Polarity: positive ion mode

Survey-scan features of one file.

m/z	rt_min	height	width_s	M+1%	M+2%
608.613	17.06	6.7e1	27	56	-
594.596	17.06	8.2e1	17	51	-
616.584	17.06	5.3e1	3	-	-
660.642	17.07	5.8e1	11	-	-
596.611	17.07	5.7e1	11	-	-
610.631	17.07	5.1e1	4	-	-
562.529	17.07	5.1e1	6	-	-
632.615	17.08	7.1e1	17	-	-
550.537	17.08	5.4e1	10	-	-
538.539	17.08	5.1e1	11	-	-
590.567	17.09	6.5e1	11	-	-
676.671	17.10	5.6e1	7	-	-
357.269	17.10	5.1e1	17	-	-
608.611	17.11	9.2e1	16	-	-
606.601	17.11	7.5e1	30	-	-
622.623	17.11	7.5e1	6	-	-
566.572	17.11	6.9e1	19	60	-
610.622	17.12	6.6e1	4	-	-
550.541	17.12	5.7e1	11	-	-
621.612	17.12	5.4e1	6	-	-
591.558	17.12	5.0e1	6	-	-
580.585	17.12	7.6e1	29	-	-
596.608	17.12	6.1e1	4	-	-
540.551	17.12	5.2e1	9	-	-
690.701	17.14	5.1e1	3	-	-
554.578	17.15	5.0e1	6	-	-
674.661	17.16	5.3e1	9	-	-
742.513	17.17	1.3e2	7	52	-
750.530	17.17	9.7e2	6	48	15
764.540	17.17	6.9e2	6	43	-
685.444	17.17	5.3e2	6	48	13
763.526	17.17	4.9e2	6	-	-
708.519	17.17	4.7e2	6	48	13
663.463	17.17	4.0e2	6	44	13
694.502	17.17	4.0e2	7	49	-
680.492	17.17	1.0e2	7	41	-
620.606	17.17	7.0e1	4	-	-
736.556	17.18	5.7e1	8	50	-
747.535	17.19	1.2e2	6	60	26
701.421	17.19	7.9e1	6	-	-
622.632	17.19	7.9e1	13	-	-
606.594	17.19	7.4e1	3	-	-
646.627	17.19	7.3e1	9	-	-
568.583	17.19	6.5e1	11	-	-
696.520	17.19	6.1e1	6	-	-
664.690	17.20	5.1e1	5	-	-
552.555	17.22	8.3e1	13	-	-
602.572	17.23	6.4e1	5	-	-
536.521	17.23	5.1e1	8	-	-
662.663	17.23	6.3e1	8	-	-
593.573	17.25	5.3e1	4	-	-
564.556	17.26	7.2e1	28	-	-
616.583	17.26	6.1e1	8	-	-
630.601	17.26	5.5e1	9	-	-
644.611	17.26	5.4e1	20	-	-
676.671	17.26	5.1e1	9	-	-
594.597	17.27	8.4e1	14	-	-
634.631	17.27	7.5e1	15	-	-
648.648	17.27	6.8e1	18	-	-
554.571	17.27	5.2e1	9	-	-
603.566	17.27	5.1e1	9	-	-
563.530	17.27	5.0e1	4	-	-
674.653	17.27	5.0e1	4	-	-
594.604	17.28	8.0e1	11	-	-
592.585	17.28	7.6e1	21	-	-
596.617	17.28	7.0e1	8	-	-
590.569	17.28	7.0e1	5	-	-
660.647	17.28	6.5e1	10	-	-
664.664	17.28	5.1e1	5	-	-
580.587	17.30	7.6e1	17	-	-
604.586	17.30	6.9e1	11	-	-
567.569	17.30	5.0e1	10	-	-
592.581	17.32	7.6e1	8	-	-
552.546	17.32	6.8e1	8	-	-
605.574	17.32	5.0e1	9	-	-
620.615	17.33	8.2e1	41	-	-
524.520	17.34	5.0e1	17	53	-
634.624	17.34	8.0e1	14	-	-
624.638	17.34	7.2e1	20	-	-
636.642	17.35	7.0e1	7	-	-
182.195	17.35	5.2e1	36	-	-
608.616	17.36	8.1e1	2	-	-
616.581	17.36	5.8e1	19	-	-
632.611	17.37	6.2e1	9	-	-
606.602	17.39	8.4e1	11	58	-
566.566	17.39	7.1e1	20	-	-
568.582	17.39	7.1e1	26	-	-
622.623	17.39	7.0e1	10	-	-
672.647	17.41	5.3e1	6	-	-
650.662	17.43	6.8e1	13	-	-
590.565	17.43	6.6e1	12	-	-
676.672	17.43	5.3e1	8	-	-
664.670	17.44	5.9e1	5	-	-
672.634	17.44	5.2e1	6	-	-
793.576	17.45	1.0e2	3	-	-
578.567	17.45	7.6e1	24	-	-
579.568	17.45	5.2e1	19	-	-
644.617	17.45	5.7e1	7	-	-
797.528	17.46	6.5e2	3	48	13
771.477	17.46	8.0e1	3	-	-
